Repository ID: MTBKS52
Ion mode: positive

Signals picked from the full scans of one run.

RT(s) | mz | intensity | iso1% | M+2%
784 | 154.976 | 7.1e1 | - | -
784 | 243.890 | 1.8e1 | - | -
784 | 171.988 | 6.6e0 | - | -
785 | 385.268 | 2.2e1 | - | -
786 | 139.994 | 5.1e1 | - | -
786 | 149.946 | 1.0e1 | - | -
786 | 144.986 | 1.2e1 | - | -
786 | 126.968 | 1.2e1 | - | -
786 | 147.974 | 7.1e0 | - | -
787 | 139.988 | 5.0e1 | - | -
787 | 101.074 | 4.3e1 | - | -
787 | 158.000 | 1.4e1 | - | -
787 | 282.897 | 1.1e1 | - | -
788 | 143.964 | 6.9e1 | - | -
788 | 112.519 | 3.7e1 | - | -
788 | 156.980 | 1.0e1 | - | -
788 | 158.969 | 6.6e1 | - | -
789 | 151.973 | 1.7e1 | - | -
789 | 128.960 | 1.2e1 | - | -
789 | 115.977 | 1.0e1 | - | -
789 | 137.987 | 7.7e0 | - | -
789 | 590.535 | 7.1e0 | - | -
790 | 113.970 | 2.7e1 | - | -
791 | 153.966 | 2.1e1 | - | -
792 | 141.966 | 6.5e1 | - | -
793 | 100.011 | 1.6e1 | - | -
793 | 124.969 | 1.1e1 | - | -
794 | 145.963 | 3.5e1 | - | -
794 | 181.985 | 6.1e0 | - | -
795 | 110.022 | 6.0e1 | - | -
795 | 284.914 | 2.5e1 | - | -
795 | 137.983 | 9.7e0 | - | -
795 | 102.507 | 7.1e0 | - | -
795 | 593.689 | 5.1e0 | - | -
796 | 113.019 | 4.8e1 | - | -
796 | 140.955 | 2.7e1 | - | -
797 | 144.985 | 1.6e1 | - | -
797 | 159.968 | 1.0e1 | - | -
797 | 112.519 | 3.9e1 | - | -
797 | 137.968 | 1.4e1 | - | -
798 | 183.969 | 2.3e1 | - | -
798 | 243.883 | 2.1e1 | - | -
798 | 443.348 | 9.1e0 | - | -
798 | 153.969 | 1.6e1 | - | -
798 | 185.984 | 9.1e0 | - | -
799 | 111.524 | 8.1e1 | - | -
799 | 101.073 | 3.9e1 | - | -
799 | 195.996 | 3.3e1 | - | -
799 | 450.418 | 8.1e0 | - | -
800 | 130.970 | 1.3e1 | - | -
800 | 102.035 | 9.7e0 | - | -
801 | 125.973 | 1.8e1 | - | -
801 | 141.971 | 7.0e1 | - | -
801 | 286.933 | 8.1e0 | - | -
802 | 568.582 | 9.1e0 | - | -
802 | 140.961 | 2.9e1 | - | -
802 | 534.540 | 6.1e0 | - | -
803 | 158.965 | 4.8e1 | - | -
803 | 110.522 | 1.3e1 | - | -
803 | 112.956 | 1.0e1 | - | -
803 | 186.005 | 1.4e1 | - | -
803 | 256.901 | 1.2e1 | - | -
803 | 354.912 | 6.1e0 | - | -
804 | 139.994 | 5.9e1 | - | -
804 | 588.490 | 4.9e0 | - | -
804 | 274.877 | 1.5e1 | - | -
804 | 462.410 | 8.1e0 | - | -
805 | 100.514 | 5.7e1 | - | -
805 | 111.706 | 6.9e0 | - | -
805 | 538.550 | 9.1e0 | - | -
805 | 102.040 | 5.8e0 | - | -
806 | 224.997 | 3.2e1 | - | -
806 | 113.970 | 2.1e1 | - | -
806 | 103.962 | 5.1e0 | - | -
806 | 102.502 | 5.1e0 | - | -
807 | 195.996 | 3.3e1 | - | -
807 | 241.878 | 2.8e1 | - | -
807 | 101.078 | 3.8e1 | - | -
807 | 478.435 | 9.1e0 | - | -
809 | 108.020 | 1.4e1 | - | -
809 | 141.968 | 7.6e1 | - | -
809 | 100.012 | 2.1e1 | - | -
810 | 186.982 | 8.8e1 | - | -
810 | 110.023 | 5.7e1 | - | -
810 | 141.959 | 4.6e1 | - | -
810 | 130.971 | 1.0e1 | - | -
810 | 272.923 | 4.1e0 | - | -
810 | 548.510 | 1.2e1 | - | -
810 | 169.982 | 9.1e0 | - | -
811 | 284.909 | 2.5e1 | - | -
811 | 101.508 | 1.2e1 | - | -
811 | 285.905 | 7.1e0 | - | -
811 | 524.551 | 6.1e0 | - | -
812 | 113.022 | 5.2e1 | - | -
812 | 596.598 | 7.8e0 | - | -
812 | 145.956 | 3.0e1 | - | -
813 | 141.983 | 4.0e1 | - | -
813 | 172.967 | 9.1e0 | - | -
813 | 424.406 | 9.1e0 | - | -
814 | 158.968 | 5.0e1 | - | -
